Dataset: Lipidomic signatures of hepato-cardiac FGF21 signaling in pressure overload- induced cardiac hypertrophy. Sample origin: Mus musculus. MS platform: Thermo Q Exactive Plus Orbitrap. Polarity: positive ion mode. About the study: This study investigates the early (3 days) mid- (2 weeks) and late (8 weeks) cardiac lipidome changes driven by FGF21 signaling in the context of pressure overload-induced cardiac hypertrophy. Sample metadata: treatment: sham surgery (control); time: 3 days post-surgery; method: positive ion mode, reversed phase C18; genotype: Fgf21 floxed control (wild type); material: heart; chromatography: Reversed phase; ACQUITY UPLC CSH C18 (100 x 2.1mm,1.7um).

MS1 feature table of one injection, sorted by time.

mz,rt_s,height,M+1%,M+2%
707.491,576,1.5e6,-,-
171.185,576,9.6e5,-,-
694.495,576,6.3e5,51,16
796.582,576,5.6e5,-,-
792.601,576,5.0e5,43,-
685.434,576,4.1e5,46,-
1370.956,576,3.3e5,96,43
184.181,576,1.7e5,-,-
607.374,576,1.6e5,48,-
1325.898,576,1.6e5,-,-
233.036,576,1.4e5,-,-
785.872,576,1.0e5,-,-
706.495,576,9.1e4,-,-
845.657,577,6.5e5,27,-
239.148,577,2.1e5,-,-
797.622,577,1.5e5,-,-
214.227,577,1.4e5,-,-
745.594,577,1.4e5,-,-
551.298,577,1.2e5,-,-
857.586,577,1.1e5,-,-
856.580,578,1.2e5,-,-
639.659,578,8.7e4,-,-
151.131,578,7.9e4,-,-
330.336,578,7.8e4,-,-
169.170,579,8.6e5,-,-
629.117,579,2.0e5,84,-
212.212,579,1.8e5,-,-
1430.997,579,1.2e5,-,-
471.838,579,9.1e4,-,-
738.544,580,1.6e6,38,-
830.637,580,2.5e5,-,-
195.122,580,1.6e5,-,-
1486.080,581,1.6e5,114,-
274.164,581,9.0e4,-,-
402.284,581,7.4e4,-,-
171.149,583,6.3e5,-,-
844.635,583,2.5e5,51,-
228.232,583,1.7e5,-,-
732.610,583,1.1e5,-,-
942.669,583,9.2e4,-,-
792.588,584,5.0e5,62,-
851.607,584,4.0e5,32,-
869.652,584,1.6e5,-,-
906.646,584,1.3e5,-,-
768.789,584,9.5e4,-,-
327.008,584,8.4e4,-,-
184.068,584,7.7e4,-,-
537.535,586,6.4e5,42,-
628.513,586,2.4e5,-,-
714.543,586,2.4e5,52,-
798.598,586,2.3e5,-,-
776.616,586,2.0e5,-,-
194.374,586,1.5e5,-,-
743.579,586,1.0e5,-,-
732.589,586,9.8e4,-,-
855.657,587,1.8e6,60,18
224.128,587,1.3e6,-,-
790.574,587,5.3e5,57,-
830.569,587,3.3e5,59,-
883.687,587,1.5e5,-,-
631.566,587,1.5e5,-,-
195.122,587,1.3e5,-,-
767.853,587,1.2e5,-,-
201.773,587,1.2e5,-,-
638.608,587,1.1e5,-,-
399.346,587,9.0e4,-,-
194.497,587,8.3e4,-,-
206.066,587,7.6e4,-,-
764.561,588,1.9e6,48,-
790.535,588,1.6e6,48,-
869.673,588,1.2e6,51,13
835.587,588,7.5e5,-,-
169.170,588,7.4e5,-,-
874.632,588,5.3e5,41,-
784.584,588,5.2e5,43,-
771.619,588,4.7e5,45,-
855.638,588,3.3e5,29,-
628.503,588,2.7e5,-,-
192.263,588,2.3e5,-,-
783.635,588,2.0e5,-,-
806.507,588,1.4e5,-,-
861.618,588,1.3e5,-,-
192.260,588,1.2e5,-,-
329.004,588,1.0e5,-,-
874.609,588,8.6e4,-,-
194.372,588,8.2e4,-,-
765.527,588,7.5e4,-,-
906.669,590,6.9e5,68,23
777.646,590,5.9e5,55,-
1486.120,590,2.8e5,84,32
750.544,590,2.3e5,59,-
627.504,590,1.7e5,-,-
1283.818,590,1.6e5,-,-
769.254,590,9.1e4,-,-
165.091,590,8.6e4,-,-
410.266,590,8.2e4,-,-
758.606,590,2.9e5,56,-
827.626,590,1.3e5,-,-
595.664,590,1.2e5,-,-
684.557,590,1.1e5,-,-
358.258,590,7.8e4,-,-
907.648,591,8.8e4,-,-
376.269,591,7.5e4,-,-
668.619,592,2.5e5,41,-
195.122,592,1.5e5,-,-
836.544,593,1.6e5,-,-
330.336,593,1.0e5,-,-
653.550,594,3.9e5,57,-
881.672,594,3.2e5,53,-
225.131,594,2.2e5,-,-
895.689,594,2.2e5,52,-
822.598,594,2.0e5,69,-
540.535,594,1.7e5,40,-
816.589,594,8.3e4,-,-
892.652,595,2.8e5,56,-
171.185,596,1.0e6,-,-
608.525,596,2.4e5,47,-
446.311,596,9.1e4,-,-
886.571,596,8.5e4,63,-
434.274,596,8.5e4,-,-
302.196,596,8.3e4,-,-
832.524,596,8.2e4,-,-
816.551,598,8.1e5,46,11
870.597,598,5.5e5,56,16
617.514,598,4.7e5,50,-
676.588,598,3.2e5,39,-
337.273,598,2.9e5,-,-
599.503,598,1.5e5,34,-
661.551,598,9.1e4,-,-
796.621,600,1.3e6,50,16
639.496,600,9.0e5,43,10
169.170,600,8.3e5,-,-
662.572,600,6.2e5,46,11
624.640,600,3.5e5,-,-
655.470,600,3.1e5,40,-
767.604,600,1.4e5,-,-
824.557,600,1.0e5,-,-
362.253,600,9.6e4,-,-
348.237,600,8.6e4,-,-
818.638,600,7.6e4,-,-
833.587,601,1.7e5,-,-
812.519,601,9.2e4,-,-
374.253,601,8.7e4,-,-
366.248,601,7.8e4,-,-
806.635,601,7.4e4,-,-
765.579,602,6.8e5,-,-
856.582,602,2.4e5,49,-
812.658,602,2.1e5,51,-
639.659,602,9.3e4,-,-
474.284,602,9.1e4,-,-
392.264,602,7.5e4,-,-
842.604,603,4.4e5,51,-
814.536,603,1.1e5,-,-
740.557,603,1.1e5,-,-
582.593,603,1.1e5,49,-
772.586,604,6.0e5,44,-
716.508,604,4.3e5,81,-
828.551,604,2.1e5,52,-
804.590,604,1.8e5,-,-
195.122,604,1.8e5,-,-
625.644,604,1.7e5,-,-
478.007,604,1.2e5,103,-
1432.006,604,8.8e4,103,-
364.232,604,9.7e4,-,-
176.128,604,9.5e4,-,-
416.249,604,7.7e4,-,-
436.342,604,7.4e4,-,-
884.613,605,3.7e5,50,-
596.609,605,1.0e5,-,-
920.685,606,2.2e5,57,21
728.560,606,2.0e5,56,-
767.577,606,1.8e5,-,-
802.644,606,1.6e5,57,-
858.577,608,8.7e4,70,-
788.517,608,7.7e4,-,-
766.536,609,8.4e5,44,-
858.597,609,6.6e5,49,-
714.543,609,6.1e5,50,-
846.637,609,3.4e5,58,-
606.670,609,1.9e5,-,-
863.615,610,1.1e6,30,-
485.738,610,8.5e4,-,-
684.557,610,8.0e4,-,-
775.589,612,1.6e6,-,-
1488.097,612,1.3e6,86,37
831.659,612,2.7e5,61,-
845.672,612,2.4e5,-,-
758.539,612,1.5e5,-,-
222.112,612,1.3e5,-,-
227.127,612,9.3e4,-,-
603.534,613,9.7e5,43,11
894.669,613,7.0e5,55,21
888.646,613,2.8e5,50,-
880.652,613,1.3e5,63,-
606.420,613,1.1e5,115,-
184.073,614,1.6e6,7,-
224.128,614,1.5e6,-,-
852.638,614,2.2e5,-,-
831.641,614,1.1e5,-,-
894.646,614,1.0e5,-,-
870.647,614,1.0e5,-,-
797.652,616,6.3e5,60,-
759.545,616,1.9e5,71,-
846.675,616,1.7e5,-,-
334.185,616,9.1e4,-,-
482.266,616,7.8e4,-,-
629.451,616,7.8e4,-,-
775.845,617,1.4e5,-,-
758.529,617,1.2e5,-,-
201.436,617,9.1e4,-,-
863.662,618,1.8e6,57,18
635.540,618,1.7e6,46,14
526.292,618,1.1e6,29,6
870.668,618,7.1e5,51,15
385.273,618,3.6e5,33,-
710.572,618,2.9e5,36,-
1496.139,618,2.6e5,73,-
194.263,618,1.9e5,-,-
758.548,618,1.7e5,-,-
603.507,618,1.1e5,-,-
198.149,618,8.4e4,-,-
160.133,618,7.7e4,-,-
877.679,619,1.0e6,63,19
508.282,619,9.4e5,32,6
392.292,619,3.4e5,28,-
657.450,619,2.9e5,-,-
877.657,619,1.5e5,65,-
891.694,619,1.4e5,64,-
198.569,619,1.1e5,-,-
777.264,619,1.0e5,-,-
764.616,619,8.7e4,-,-
580.493,619,8.4e4,-,-
194.261,619,8.3e4,-,-
298.185,619,7.8e4,-,-
829.678,620,4.0e5,50,18
985.670,620,2.0e5,110,-
833.477,620,8.6e4,-,-
224.128,621,1.6e6,-,-
552.535,621,9.9e5,37,-
534.524,621,7.5e5,38,-
823.640,621,2.7e5,-,-
195.122,621,1.6e5,-,-
171.138,621,7.6e4,-,-
798.540,622,1.9e6,51,-
657.784,622,2.8e5,73,-
502.316,622,1.6e5,-,-
282.279,622,8.7e4,-,-
163.075,623,2.4e5,-,-
814.515,623,2.2e5,64,-
540.535,623,1.4e5,-,-
493.589,623,1.2e5,-,-
770.607,625,1.3e6,38,8
194.117,625,4.8e5,-,-
665.550,626,2.0e5,45,-
957.674,626,1.3e5,64,-
778.643,626,1.1e5,42,-
772.586,626,1.1e5,-,-
582.593,626,8.9e4,-,-
810.586,628,4.3e5,48,-
1087.738,628,3.8e5,72,32
638.656,628,2.2e5,-,-
893.674,628,2.2e5,-,-
685.561,628,1.3e5,-,-
892.653,628,1.3e5,41,-
907.690,628,1.3e5,-,-
584.561,628,1.2e5,-,-
1174.843,628,7.6e4,105,-
1109.720,630,1.1e5,92,-
1145.791,630,8.2e4,-,-
828.551,630,7.4e5,53,10
882.669,632,3.1e5,61,22
868.653,632,1.1e5,55,-
1237.815,633,2.2e5,65,30
742.574,633,2.0e5,-,-
842.604,633,8.8e4,-,-
850.534,633,8.2e4,-,-
288.180,633,7.8e4,-,-
256.263,633,7.4e4,-,-
846.598,634,6.0e5,-,-
685.551,636,1.8e5,48,-
728.619,636,1.2e5,50,-
743.577,636,8.3e4,-,-
663.496,636,1.6e6,43,8
686.572,636,1.3e6,47,10
700.588,636,5.8e5,43,10
313.273,636,3.1e5,21,-
847.601,636,3.1e5,-,-
742.635,636,2.5e5,45,-
641.514,636,1.5e5,49,-
804.660,636,1.1e5,-,-
714.604,636,9.3e4,51,-
790.537,636,8.9e4,-,-
679.470,637,4.4e5,-,-
768.589,637,3.3e5,47,-
856.582,637,1.8e5,-,-
820.523,637,1.4e5,-,-
821.527,641,7.4e4,-,-
676.528,642,4.4e5,41,-
741.555,642,3.3e5,43,28
872.614,642,2.5e5,55,-
768.635,642,2.0e5,49,-
371.280,642,1.6e5,53,-
225.209,642,1.2e5,-,-
211.193,642,9.4e4,-,-
706.538,642,7.7e4,-,-
660.557,643,4.6e5,44,-
908.685,643,1.0e5,65,-
665.513,644,1.4e5,48,-
688.590,644,1.1e5,-,-
473.264,644,9.6e4,-,-
784.585,644,8.4e4,-,-
822.539,647,1.2e5,53,-
800.557,648,8.0e5,50,-
754.575,648,4.5e5,46,14
804.552,648,9.9e4,57,-
857.585,648,9.8e4,-,-
865.678,648,9.4e4,57,-
302.196,648,8.6e4,-,-
578.551,650,2.0e5,37,-
560.540,650,1.2e5,37,-
171.185,652,1.0e6,-,-
712.588,652,9.2e5,48,12
689.512,652,8.1e5,49,12
726.603,652,4.5e5,47,12
705.486,652,2.9e5,47,22
768.651,652,1.5e5,58,-
422.274,652,7.8e4,-,-
754.634,652,7.5e4,-,-
339.289,653,1.6e5,-,-
804.591,653,1.3e5,55,-
667.530,653,9.3e4,-,-
862.614,654,3.1e5,-,-
711.567,654,2.4e5,-,-
747.638,654,1.5e5,48,-
839.536,654,1.1e5,-,-
851.488,654,7.8e4,-,-
816.550,655,1.7e6,47,13
832.526,655,1.4e5,46,-
320.206,655,1.0e5,-,-
796.622,656,1.6e6,50,14
895.690,656,1.9e5,-,-
1496.103,656,1.1e5,61,-
852.620,656,9.0e4,-,-
881.674,657,3.0e5,-,-
838.533,657,2.0e5,-,-
784.586,657,1.4e5,-,-
195.122,658,1.5e5,-,-
654.555,659,1.2e5,-,-
306.190,659,7.5e4,-,-
724.525,660,2.7e5,45,-
732.554,660,2.2e5,49,-
738.586,660,1.9e5,49,-
830.665,660,1.4e5,60,-
858.696,660,8.6e4,66,-
372.274,660,7.5e4,-,-
859.672,661,1.4e5,-,-
857.675,661,1.3e5,-,-
814.534,661,8.7e4,-,-
820.585,663,4.5e5,52,-
822.599,663,3.9e5,52,-
822.637,664,1.7e6,49,12
748.565,664,2.6e5,51,-
858.669,664,2.4e5,-,-
364.232,664,1.3e5,-,-
652.551,665,8.0e5,40,-
790.515,665,7.5e4,-,-
796.524,666,1.7e5,44,-
774.541,666,1.5e6,48,-
839.663,666,1.7e5,62,-
853.678,666,1.5e5,56,-
611.540,668,1.2e5,38,-
484.282,668,8.9e4,-,-
860.614,670,4.4e5,47,-
835.588,670,1.3e5,-,-
502.292,670,1.0e5,-,-
896.684,671,4.1e5,57,-
766.611,672,1.8e5,50,-
888.646,673,1.4e6,50,16
866.643,673,1.0e5,-,-
184.073,674,1.7e6,-,-
884.613,674,4.6e5,53,-
817.690,674,2.4e5,-,-
195.122,674,1.6e5,-,-
784.628,674,1.1e5,-,-
716.595,674,8.8e4,-,-
863.616,675,1.5e6,30,-
898.690,675,7.7e4,-,-
920.684,676,6.2e5,61,19
712.234,676,2.9e5,57,44
865.677,676,1.9e5,58,-
793.629,676,1.9e5,-,-
741.628,676,1.0e5,-,-
184.169,676,7.8e4,-,-
797.592,676,3.9e5,52,15
185.076,676,1.1e5,-,-
906.667,676,9.9e4,-,-
920.660,676,9.3e4,63,-
900.586,676,8.4e4,-,-
804.626,677,3.7e5,47,-
865.621,677,1.0e5,-,-
